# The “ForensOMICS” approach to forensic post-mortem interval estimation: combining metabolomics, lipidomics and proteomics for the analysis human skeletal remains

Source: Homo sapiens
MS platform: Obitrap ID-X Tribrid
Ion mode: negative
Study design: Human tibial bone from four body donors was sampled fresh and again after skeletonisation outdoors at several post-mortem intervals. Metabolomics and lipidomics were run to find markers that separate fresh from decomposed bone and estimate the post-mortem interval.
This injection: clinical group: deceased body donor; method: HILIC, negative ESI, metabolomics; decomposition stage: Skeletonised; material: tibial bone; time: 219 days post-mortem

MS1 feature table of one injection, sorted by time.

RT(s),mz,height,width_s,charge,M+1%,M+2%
474,545.455,1.1e5,5,1,53,-
474,661.586,1.0e5,12,1,34,-
474,782.612,5.6e4,7,1,49,-
474,651.562,4.6e4,9,-,-,-
474,734.520,3.6e4,4,-,-,-
474,562.526,3.5e4,8,-,-,-
474,464.876,3.0e4,65,-,-,-
476,638.534,7.8e4,10,-,-,-
476,617.585,4.4e4,5,-,-,-
476,924.650,1.4e5,6,1,57,19
476,604.456,1.1e5,6,1,40,-
476,906.630,9.3e4,5,1,57,26
476,356.279,8.8e4,5,1,24,-
477,531.440,3.6e4,5,1,45,-
477,618.588,2.9e4,6,-,-,-
477,841.641,3.2e4,3,1,48,-
478,640.548,3.1e4,8,1,48,-
478,678.543,2.9e4,6,1,58,-
479,469.911,2.7e4,35,-,-,-
480,916.651,4.3e4,4,1,56,-
480,671.581,7.3e4,5,1,45,-
480,614.534,3.8e4,5,-,-,-
481,810.643,1.5e5,5,1,47,17
481,757.553,3.0e4,8,-,-,-
481,954.562,2.7e4,4,-,-,-
481,886.575,5.9e4,5,-,-,-
481,1085.699,4.8e4,5,-,-,-
481,628.505,3.3e4,10,-,-,-
482,912.593,1.4e5,6,1,60,23
482,652.510,1.0e5,5,1,38,-
482,563.502,8.5e4,5,1,35,-
482,623.534,5.6e4,4,-,-,-
482,471.382,5.4e4,5,1,39,-
482,675.531,2.7e4,4,-,-,-
482,634.539,2.7e4,9,-,-,-
483,890.635,1.1e5,5,1,54,21
483,790.593,2.7e4,5,-,-,-
483,695.500,3.7e4,5,-,-,-
483,1048.565,3.4e4,3,-,-,-
483,696.505,3.1e4,4,-,-,-
484,581.524,1.5e5,5,1,34,-
484,680.580,1.5e5,4,1,41,12
484,670.552,8.6e4,5,1,54,34
484,571.495,6.3e4,5,-,-,-
484,895.574,3.8e4,6,1,62,-
484,817.558,3.6e4,5,-,-,-
484,861.579,3.4e4,5,-,-,-
484,784.580,3.2e4,5,1,62,-
484,803.581,2.8e4,8,-,-,-
484,685.559,2.7e4,5,-,-,-
484,718.536,1.4e5,5,1,37,-
484,793.593,1.1e5,5,1,54,-
484,591.460,5.5e4,5,1,38,-
484,980.578,5.0e4,5,-,-,-
484,845.414,4.2e4,57,-,-,-
484,739.535,3.2e4,12,-,-,-
484,501.145,2.8e4,6,-,-,-
485,581.431,7.0e4,4,1,41,-
485,678.538,4.2e4,5,1,44,-
485,886.750,3.8e4,3,1,62,-
485,535.383,3.7e4,34,-,-,-
485,491.400,3.5e4,9,-,-,-
485,618.520,9.1e4,7,-,-,-
485,474.406,5.5e4,6,-,-,-
485,484.435,4.4e4,6,-,-,-
485,654.565,3.9e4,5,-,-,-
485,790.403,3.5e4,42,-,-,-
485,608.450,3.4e4,4,-,-,-
485,875.613,3.3e4,12,-,-,-
486,699.588,4.1e4,10,1,56,-
486,645.539,3.4e4,8,-,-,-
487,628.549,1.4e5,12,1,38,-
487,818.632,2.9e4,5,-,-,-
487,601.376,2.8e4,26,-,-,-
487,721.505,4.2e4,8,-,-,-
488,1060.786,6.2e4,6,1,63,27
488,801.570,1.4e5,11,1,64,-
488,697.574,1.1e5,10,1,57,-
488,1190.275,1.1e5,4,1,102,-
488,991.651,8.9e4,6,1,50,-
489,930.775,4.3e4,9,-,-,-
489,799.426,4.1e4,72,-,-,-
489,619.524,4.0e4,6,-,-,-
489,377.299,3.1e4,19,-,-,-
490,725.474,4.8e4,5,1,56,-
490,635.535,3.6e4,5,-,-,-
490,724.870,3.6e4,27,-,-,-
490,853.615,3.2e4,5,-,-,-
490,664.511,9.4e4,4,1,33,-
490,605.334,4.3e4,35,-,-,-
490,769.594,2.8e4,11,-,-,-
491,978.697,6.8e4,6,1,72,-
491,798.521,3.7e4,7,-,-,-
491,710.362,3.1e4,83,-,-,-
492,723.590,6.8e4,20,-,-,-
492,821.623,3.8e4,6,-,-,-
492,899.637,3.0e4,6,-,-,-
492,620.518,2.9e4,13,-,-,-
493,652.511,1.1e5,5,1,50,-
493,690.457,7.1e4,5,1,49,-
493,744.552,7.0e4,6,1,56,-
493,824.539,6.5e4,5,1,47,-
493,772.374,6.1e4,37,-,-,-
493,623.536,5.3e4,6,-,-,-
493,769.446,2.9e4,49,-,-,-
493,765.453,2.8e4,7,-,-,-
493,672.576,8.2e4,5,-,-,-
493,855.780,8.1e4,5,1,72,-
493,662.547,6.0e4,4,1,38,-
493,838.554,3.5e4,4,-,-,-
493,926.782,3.1e4,3,-,-,-
493,471.382,2.8e4,4,-,-,-
493,756.351,2.7e4,7,-,-,-
494,969.866,7.9e4,6,1,88,47
494,1099.714,2.7e4,5,1,63,-
494,727.471,4.7e4,5,-,-,-
494,806.587,4.7e4,3,-,-,-
494,559.484,4.3e4,5,-,-,-
494,795.456,3.8e4,4,-,-,-
494,618.351,3.5e4,19,-,-,-
494,893.616,3.5e4,5,-,-,-
494,700.443,3.1e4,16,-,-,-
494,694.523,3.0e4,6,-,-,-
495,659.482,8.1e4,5,1,43,-
495,626.335,4.7e4,5,1,65,-
495,618.502,4.6e4,6,-,-,-
495,708.558,3.3e4,6,-,-,-
495,807.427,2.9e4,29,-,-,-
495,493.460,2.8e4,5,-,-,-
495,581.466,2.7e4,5,-,-,-
495,616.505,1.5e5,8,-,-,-
495,677.331,3.5e4,6,-,-,-
495,824.658,3.3e4,5,-,-,-
495,898.632,2.9e4,5,-,-,-
496,617.509,1.2e5,11,-,-,-
496,737.591,9.8e4,5,1,48,-
496,520.391,2.7e4,56,-,-,-
497,495.476,8.8e4,6,1,40,-
497,643.524,7.5e4,9,-,-,-
497,920.646,3.6e4,5,-,-,-
497,482.331,1.4e5,111,-,-,-
497,625.514,1.0e5,7,-,-,-
497,652.550,9.5e4,7,1,47,-
497,861.664,6.0e4,5,1,47,-
497,642.521,5.9e4,5,-,-,-
497,722.501,5.0e4,8,1,62,-
497,900.590,4.2e4,5,1,53,-
497,676.511,3.9e4,7,-,-,-
497,518.300,2.9e4,19,-,-,-
498,1017.668,6.0e4,5,1,68,-
498,589.445,3.0e4,5,-,-,-
498,763.607,9.2e4,5,1,46,-
498,724.516,6.8e4,5,1,55,-
498,1048.733,3.8e4,7,1,79,-
498,1005.669,3.1e4,8,1,78,-
498,624.516,3.0e4,10,-,-,-
498,734.581,2.8e4,11,-,-,-
499,627.533,1.4e5,10,1,25,-
499,588.510,1.0e5,5,1,40,23
499,871.612,7.2e4,5,1,59,-
499,678.527,4.7e4,6,1,45,-
499,708.533,3.8e4,5,-,-,-
499,741.601,3.6e4,5,-,-,-
499,603.512,3.5e4,6,-,-,-
499,453.924,2.9e4,27,-,-,-
500,630.521,1.5e5,4,1,46,36
500,860.643,5.8e4,8,-,-,-
500,657.539,4.8e4,5,1,41,-
500,712.516,4.3e4,4,-,-,-
500,615.530,4.2e4,6,-,-,-
500,644.526,4.0e4,7,-,-,-
500,748.428,3.1e4,22,-,-,-
500,731.329,2.8e4,34,-,-,-
500,923.644,7.1e4,6,1,77,41
500,733.581,4.1e4,6,-,-,-
500,583.213,2.9e4,40,-,-,-
500,685.497,2.9e4,13,-,-,-
501,914.781,5.3e4,6,1,63,33
501,991.632,4.0e4,8,1,68,42
501,845.632,3.9e4,14,-,-,-
501,739.535,3.7e4,6,-,-,-
501,1074.801,4.1e4,6,-,-,-
501,945.645,2.8e4,9,-,-,-
502,1099.714,5.2e4,6,1,58,-
502,491.400,3.3e4,12,-,-,-
502,634.539,3.3e4,12,-,-,-
502,995.881,2.8e4,12,1,56,-
503,701.591,1.1e5,3,1,46,-
503,734.520,6.2e4,5,-,-,-
503,844.412,4.8e4,32,-,-,-
503,714.586,4.2e4,4,-,-,-
503,904.652,4.2e4,4,-,-,-
503,783.564,3.5e4,10,1,64,-
503,720.408,1.0e5,78,-,-,-
503,622.539,9.1e4,6,1,45,-
503,861.580,6.1e4,9,1,59,-
503,897.628,5.8e4,6,-,-,-
503,761.583,5.2e4,9,-,-,-
503,612.511,4.9e4,6,-,-,-
503,534.282,3.9e4,34,-,-,-
503,965.616,3.4e4,8,-,-,-
503,518.300,2.9e4,18,-,-,-
503,723.407,2.9e4,40,-,-,-
503,1075.805,2.8e4,6,-,-,-
504,815.585,1.6e5,5,1,48,-
504,715.573,1.2e5,7,1,44,-
504,1060.700,4.6e4,5,1,66,-
504,645.591,3.9e4,5,-,-,-
504,841.602,8.6e4,6,1,61,-
505,785.627,5.6e4,8,-,-,-
505,834.654,2.9e4,20,-,-,-
505,631.601,6.2e4,6,1,62,-
506,744.552,7.9e4,6,1,45,25
507,763.606,6.4e4,5,-,-,-
507,762.585,6.4e4,6,-,-,-
507,717.612,4.6e4,5,1,59,-
507,808.573,4.1e4,5,1,68,-
507,809.617,3.8e4,6,-,-,-
507,759.580,3.8e4,5,1,69,-
507,711.587,9.6e4,5,1,46,-
507,588.510,6.6e4,5,-,-,-
507,876.602,3.0e4,6,-,-,-
507,767.578,3.0e4,7,-,-,-
508,598.539,1.1e5,6,1,46,-
508,699.590,9.7e4,7,1,49,-
508,786.630,3.1e4,8,-,-,-
508,798.423,6.6e4,66,-,-,-
508,789.621,6.3e4,6,1,48,-
509,844.631,3.3e4,17,-,-,-
509,867.487,2.9e4,2,-,-,-
509,1007.707,7.3e4,5,1,62,-
509,668.581,6.9e4,5,1,48,-
510,658.552,4.5e4,5,1,59,-
510,491.399,2.8e4,6,-,-,-
511,628.550,6.7e4,3,-,-,-
511,537.523,6.1e4,8,1,36,-
511,561.345,3.2e4,44,-,-,-
512,744.584,1.3e5,13,-,-,-
512,673.391,7.9e4,62,-,-,-
512,519.388,6.1e4,71,-,-,-
512,629.552,4.4e4,3,-,-,-
512,774.614,3.7e4,6,-,-,-
512,977.695,2.9e4,6,1,72,-
512,637.586,5.7e4,6,1,50,-
512,618.520,5.5e4,7,1,57,41
512,1004.712,2.9e4,7,-,-,-
513,800.622,8.1e4,4,1,68,-
513,521.467,9.4e4,5,1,44,-
514,631.345,5.2e4,80,-,-,-
514,607.324,3.7e4,42,-,-,-
515,649.550,8.3e4,7,1,41,25
515,709.361,4.8e4,53,-,-,-
515,748.535,3.6e4,4,-,-,-
515,1056.563,3.2e4,4,-,-,-
515,800.539,3.1e4,4,1,57,-
515,623.516,3.0e4,3,-,-,-
515,646.458,2.9e4,9,-,-,-
515,629.544,1.1e5,5,1,38,-
515,994.593,1.1e5,5,1,57,15
515,1062.581,7.3e4,5,1,52,-
515,644.460,3.6e4,7,-,-,-
515,674.547,2.9e4,6,-,-,-
515,984.564,2.7e4,6,-,-,-
516,662.547,9.1e4,4,1,40,36
516,848.591,6.9e4,5,1,57,35
516,852.653,4.5e4,10,1,58,-
516,745.588,4.3e4,14,-,-,-
516,916.577,3.8e4,5,1,68,-
516,988.576,3.3e4,5,1,74,-
516,1052.551,2.8e4,3,-,-,-
516,672.576,1.5e5,6,1,44,12
516,741.564,4.0e4,8,-,-,-
516,1130.567,2.7e4,5,-,-,-
517,686.591,1.5e5,5,1,48,-
517,676.563,9.6e4,5,1,45,-
517,1074.715,6.7e4,10,-,-,-
517,873.668,4.6e4,6,-,-,-
517,598.539,4.4e4,6,-,-,-
518,642.521,1.3e5,5,1,38,-
518,911.643,8.8e4,5,1,39,-
518,875.681,7.0e4,6,1,53,-
518,662.571,4.8e4,10,1,53,-
518,663.602,4.8e4,6,1,44,-
518,678.561,4.7e4,9,1,64,-
518,997.674,4.6e4,5,1,60,-
518,674.393,4.2e4,85,-,-,-
518,705.613,4.1e4,5,1,55,-
518,669.540,3.9e4,5,-,-,-
518,622.539,3.6e4,8,-,-,-
518,979.629,3.3e4,3,-,-,-
518,826.637,3.2e4,7,1,57,-
519,563.538,1.6e5,10,1,40,-
519,631.525,3.7e4,7,-,-,-
519,633.591,3.7e4,4,-,-,-
519,714.840,3.4e4,25,-,-,-
519,1178.772,3.2e4,6,-,-,-
519,630.522,3.0e4,6,-,-,-
520,750.533,7.0e4,6,-,-,-
520,733.438,4.9e4,85,-,-,-
520,629.529,4.8e4,5,-,-,-
520,684.555,3.1e4,4,-,-,-
520,893.664,2.9e4,7,-,-,-
520,688.561,2.7e4,3,-,-,-
520,537.523,1.2e5,6,1,40,-
520,704.543,6.0e4,5,1,47,-
520,1031.685,4.2e4,6,1,73,37
520,640.549,4.0e4,6,-,-,-
521,885.628,4.0e4,4,-,-,-
521,1137.733,2.9e4,4,-,-,-
521,759.609,2.9e4,25,-,-,-
521,375.255,2.8e4,60,-,-,-
521,817.641,1.6e5,6,1,67,17
521,632.487,1.1e5,5,1,53,-
521,654.565,1.1e5,11,1,52,-
521,793.594,8.9e4,5,1,60,-
521,356.279,8.5e4,5,1,34,-
521,698.591,5.9e4,5,-,-,-
521,751.535,4.5e4,5,-,-,-
521,861.580,3.5e4,6,1,50,-
521,616.524,3.5e4,6,-,-,-
521,1066.757,3.3e4,6,1,60,-
521,838.614,2.7e4,15,-,-,-
522,644.536,8.7e4,3,1,36,35
522,1152.755,3.0e4,6,1,89,-
522,688.587,2.9e4,5,-,-,-
522,590.557,2.9e4,6,-,-,-
522,634.820,3.3e4,10,-,-,-
523,1075.719,4.3e4,10,-,-,-
523,767.578,2.7e4,3,-,-,-
524,733.589,8.9e4,9,1,51,-
524,838.555,4.9e4,4,-,-,-
524,728.602,4.0e4,5,-,-,-
524,855.631,6.8e4,7,1,63,-
524,755.613,3.4e4,6,-,-,-
524,920.556,3.1e4,3,-,-,-
524,718.572,3.0e4,5,-,-,-
525,852.571,8.3e4,5,1,45,-
525,589.554,6.5e4,7,-,-,-
525,828.672,5.7e4,5,1,70,-
525,722.406,5.4e4,67,-,-,-
525,749.537,4.7e4,7,-,-,-
525,591.534,3.9e4,4,-,-,-
525,862.659,3.9e4,5,-,-,-
525,699.613,3.1e4,2,-,-,-
525,721.410,6.7e4,66,-,-,-
525,838.674,5.8e4,5,1,55,-
525,790.476,2.7e4,74,-,-,-
526,494.203,3.1e4,4,-,-,-
526,876.605,2.7e4,15,-,-,-
526,723.590,6.1e4,9,1,56,-
526,914.605,5.4e4,7,1,50,-
526,777.596,3.2e4,7,-,-,-
527,846.620,1.2e5,6,1,55,20
527,829.602,9.4e4,6,1,44,-
527,642.565,3.8e4,6,-,-,-
528,700.583,8.6e4,6,1,57,-
528,719.563,6.3e4,7,1,63,-
528,752.409,4.9e4,14,-,-,-
528,565.518,3.3e4,5,-,-,-
528,728.557,3.3e4,6,-,-,-
528,632.347,3.2e4,16,-,-,-
528,612.389,3.2e4,16,-,-,-
528,746.569,3.1e4,6,-,-,-
528,859.576,2.7e4,14,-,-,-
528,377.242,3.2e4,3,-,-,-
529,732.589,6.2e4,6,-,-,-
529,776.599,4.8e4,4,-,-,-
529,742.618,8.6e4,5,1,49,-
529,741.589,4.4e4,6,-,-,-
529,893.663,3.9e4,5,-,-,-
529,377.299,3.1e4,70,-,-,-
529,797.678,2.7e4,20,-,-,-
530,846.664,1.3e5,5,1,53,25
530,629.545,7.0e4,6,1,53,-
530,1085.717,6.2e4,6,1,65,-
530,726.532,4.4e4,6,1,57,-
530,886.460,4.1e4,40,-,-,-
530,872.679,3.7e4,5,1,53,-
530,894.652,3.6e4,43,-,-,-
530,680.542,2.8e4,5,-,-,-
531,672.568,1.1e5,5,-,-,-
531,674.568,5.2e4,4,-,-,-
531,825.622,4.3e4,10,1,62,-
531,895.724,3.2e4,6,-,-,-
531,561.302,2.8e4,14,-,-,-
531,628.871,2.7e4,18,-,-,-
532,1016.721,1.4e5,5,1,60,63
532,599.526,1.1e5,5,1,40,37
532,583.213,3.1e4,51,-,-,-
532,798.663,7.4e4,4,1,56,-
532,644.379,4.8e4,29,-,-,-
532,1084.708,4.4e4,5,-,-,-
532,1019.723,3.6e4,6,-,-,-
532,845.671,3.4e4,4,-,-,-
532,723.531,3.3e4,4,-,-,-
532,599.327,3.2e4,39,-,-,-
533,656.581,1.2e5,6,1,45,-
533,685.422,9.7e4,88,-,-,-
533,638.569,7.8e4,15,-,-,-
533,646.552,7.6e4,5,-,-,-
